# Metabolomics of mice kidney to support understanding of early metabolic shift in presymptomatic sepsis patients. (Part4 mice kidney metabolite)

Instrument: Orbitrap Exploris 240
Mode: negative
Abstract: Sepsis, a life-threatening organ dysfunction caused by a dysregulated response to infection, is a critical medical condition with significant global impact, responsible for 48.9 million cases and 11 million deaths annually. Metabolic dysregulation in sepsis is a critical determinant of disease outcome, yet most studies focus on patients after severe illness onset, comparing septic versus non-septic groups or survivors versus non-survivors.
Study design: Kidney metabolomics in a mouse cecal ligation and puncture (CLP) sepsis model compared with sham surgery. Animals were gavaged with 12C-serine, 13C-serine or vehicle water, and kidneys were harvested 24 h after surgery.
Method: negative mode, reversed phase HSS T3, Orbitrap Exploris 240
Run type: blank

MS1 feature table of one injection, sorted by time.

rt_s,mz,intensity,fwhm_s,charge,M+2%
736,136.906,3.6e4,5,-,-
736,147.935,3.4e4,7,-,-
736,221.842,3.3e4,10,-,-
736,455.786,3.1e4,3,-,-
736,187.889,4.0e4,19,-,-
736,384.874,3.6e4,11,-,-
736,248.922,2.9e4,9,-,-
736,206.855,2.9e4,7,-,-
736,191.937,2.6e4,10,-,-
737,339.807,3.6e4,28,-,-
737,224.909,3.5e4,7,-,-
737,579.810,2.9e4,6,-,-
737,330.827,2.7e4,7,-,-
738,124.891,5.5e4,96,-,-
738,202.929,3.5e4,50,-,-
738,468.816,3.5e4,10,-,-
738,778.710,3.4e4,5,-,-
738,297.864,6.9e4,7,-,-
738,197.924,6.7e4,15,-,-
738,353.849,6.0e4,7,-,-
738,229.862,5.1e4,38,-,-
738,131.935,4.2e4,18,-,-
738,102.942,4.0e4,15,-,-
738,583.810,3.8e4,14,-,-
738,367.877,3.7e4,13,-,-
738,99.962,3.5e4,8,-,-
738,517.779,3.0e4,11,-,-
738,790.696,2.9e4,9,-,-
738,488.808,2.7e4,9,-,-
738,218.868,2.6e4,7,-,-
739,147.942,3.9e4,30,-,-
739,669.749,3.0e4,9,-,-
739,556.720,3.0e4,19,-,-
739,611.717,2.9e4,6,-,-
739,306.908,2.7e4,5,-,-
740,265.148,4.4e4,66,-,-
740,178.961,3.6e4,12,-,-
740,728.810,3.0e4,8,-,-
740,218.860,2.6e4,16,-,-
740,175.962,9.9e4,12,-,-
740,106.944,9.7e4,12,-,-
740,500.785,6.3e4,11,-,-
740,496.790,6.0e4,98,-,-
740,262.858,5.4e4,20,-,-
740,597.790,4.9e4,74,-,-
740,175.910,4.6e4,117,-,-
740,135.895,4.5e4,20,-,-
740,437.814,3.2e4,14,-,-
740,75.009,3.0e4,17,-,-
740,230.905,2.7e4,6,-,-
741,259.872,7.6e4,8,-,-
741,222.841,6.9e4,9,-,-
741,407.879,3.1e4,5,-,-
741,141.936,2.8e4,3,-,-
741,280.869,2.7e4,7,-,-
742,190.888,4.2e4,25,-,-
742,260.902,4.2e4,76,-,-
742,403.849,3.2e4,15,-,-
742,290.890,3.0e4,23,-,-
742,115.957,2.6e4,3,-,-
742,274.960,3.6e4,20,-,-
742,189.858,3.4e4,11,-,-
742,454.135,2.8e4,6,-,-
743,162.934,4.2e4,45,-,-
743,624.707,3.9e4,13,-,-
743,186.934,3.3e4,37,-,-
744,270.971,3.9e4,16,-,-
744,619.766,3.9e4,11,-,-
744,297.925,3.8e4,39,-,-
744,173.876,3.3e4,63,-,-
744,210.867,3.2e4,35,-,-
744,349.903,4.5e4,36,-,-
744,583.810,4.0e4,7,-,-
745,166.994,3.1e4,27,-,-
745,188.888,2.9e4,9,-,-
745,657.716,2.9e4,7,-,-
746,349.867,4.9e4,21,-,-
746,464.163,3.4e4,18,-,-
746,544.819,3.4e4,5,-,-
746,553.876,3.0e4,9,-,-
746,657.749,4.4e4,43,-,-
746,176.949,4.1e4,24,-,-
746,328.890,3.4e4,28,-,-
746,417.849,2.8e4,6,-,-
746,483.792,2.7e4,8,-,-
747,654.806,4.4e4,17,-,-
747,754.741,3.5e4,5,-,-
747,598.854,3.5e4,11,-,-
747,204.018,3.5e4,13,-,-
747,206.979,2.7e4,13,-,-
747,147.935,2.5e4,5,-,-
747,294.880,4.3e4,28,-,-
747,679.705,3.4e4,13,-,-
747,135.895,3.4e4,13,-,-
747,187.098,3.2e4,20,-,-
748,223.901,1.2e5,5,-,-
748,219.846,4.7e4,175,-,-
748,384.874,3.5e4,19,-,-
748,468.816,3.4e4,9,-,-
748,181.908,3.3e4,9,-,-
748,672.780,3.2e4,24,-,-
749,343.893,3.1e4,4,-,-
749,102.957,2.7e4,14,-,-
750,518.831,3.5e4,50,-,-
750,494.816,2.9e4,9,-,-
751,115.903,4.0e4,19,-,-
751,591.761,3.1e4,15,-,-
751,588.820,3.1e4,7,-,-
751,159.947,2.9e4,5,-,-
751,175.962,5.3e4,8,-,-
751,426.829,3.5e4,5,-,-
751,204.974,3.1e4,21,-,-
752,223.901,1.2e5,4,-,-
752,130.984,3.8e4,20,-,-
752,239.870,3.0e4,6,-,-
752,611.717,3.0e4,5,-,-
752,138.899,2.6e4,14,-,-
752,306.909,2.6e4,11,-,-
753,250.884,3.4e4,5,-,-
753,266.896,3.2e4,12,-,-
753,251.915,2.9e4,7,-,-
753,355.849,2.6e4,11,-,-
753,278.890,3.6e4,37,-,-
753,556.720,3.5e4,22,-,-
753,474.781,3.3e4,4,-,-
753,722.794,3.1e4,9,-,-
754,398.887,4.4e4,29,-,-
754,195.855,3.4e4,30,-,-
754,177.952,2.7e4,8,-,-
754,367.877,2.6e4,7,-,-
754,173.876,2.6e4,5,-,-
754,119.033,2.5e4,5,-,-
755,224.909,4.0e4,19,-,-
755,233.890,3.7e4,11,-,-
755,216.870,3.5e4,32,-,-
755,246.908,3.4e4,7,-,-
755,197.808,3.2e4,7,-,-
755,340.203,2.8e4,10,-,-
755,327.831,4.1e4,14,-,-
755,325.907,3.4e4,20,-,-
755,261.881,3.2e4,8,-,-
755,128.871,3.2e4,13,-,-
755,155.897,2.8e4,5,-,-
755,464.803,2.8e4,9,-,-
756,544.819,3.9e4,10,-,-
756,115.903,3.7e4,9,-,-
756,426.104,3.2e4,11,-,-
756,525.772,3.0e4,7,-,-
756,482.811,2.9e4,7,-,-
756,402.851,2.5e4,5,-,-
757,223.902,1.2e5,9,-,-
757,191.946,4.5e4,22,-,-
757,182.902,4.2e4,146,-,-
757,374.132,3.4e4,17,-,-
757,297.864,3.0e4,11,-,-
757,114.949,4.6e4,68,-,-
757,160.893,3.9e4,35,-,-
757,594.838,3.5e4,11,-,-
757,330.899,3.3e4,15,-,-
757,463.890,3.0e4,7,-,-
757,202.929,2.9e4,6,-,-
758,462.878,4.9e4,7,-,-
758,365.884,3.8e4,10,-,-
758,147.935,3.2e4,9,-,-
759,191.932,4.2e4,41,-,-
759,248.922,3.6e4,8,-,-
759,131.935,3.3e4,5,-,-
759,206.855,3.3e4,18,-,-
759,187.098,2.7e4,14,-,-
760,219.951,1.2e5,16,-,-
760,678.795,3.4e4,9,-,-
760,474.781,3.2e4,5,-,-
760,102.942,3.2e4,32,-,-
761,157.863,4.1e4,59,-,-
761,305.870,3.8e4,24,-,-
761,583.809,3.1e4,3,-,-
761,644.850,3.0e4,15,-,-
761,227.796,4.2e4,22,-,-
761,611.717,3.4e4,19,-,-
761,181.907,3.4e4,10,-,-
761,130.940,3.2e4,29,-,-
761,199.894,2.5e4,5,-,-
762,175.942,4.9e4,263,-,-
762,175.961,4.5e4,9,-,-
762,257.920,4.1e4,44,-,-
762,251.938,3.7e4,53,-,-
762,493.819,3.5e4,11,-,-
762,497.813,3.1e4,10,-,-
762,177.952,2.8e4,6,-,-
762,468.816,2.8e4,12,-,-
762,168.836,2.6e4,5,-,-
763,215.934,3.8e4,7,-,-
763,466.795,3.7e4,12,-,-
763,178.904,3.5e4,11,-,-
763,147.939,3.4e4,24,-,-
763,657.718,3.3e4,16,-,-
763,203.074,3.3e4,7,-,-
763,189.858,3.9e4,19,-,-
763,778.711,2.6e4,3,-,-
764,84.991,3.6e4,30,-,-
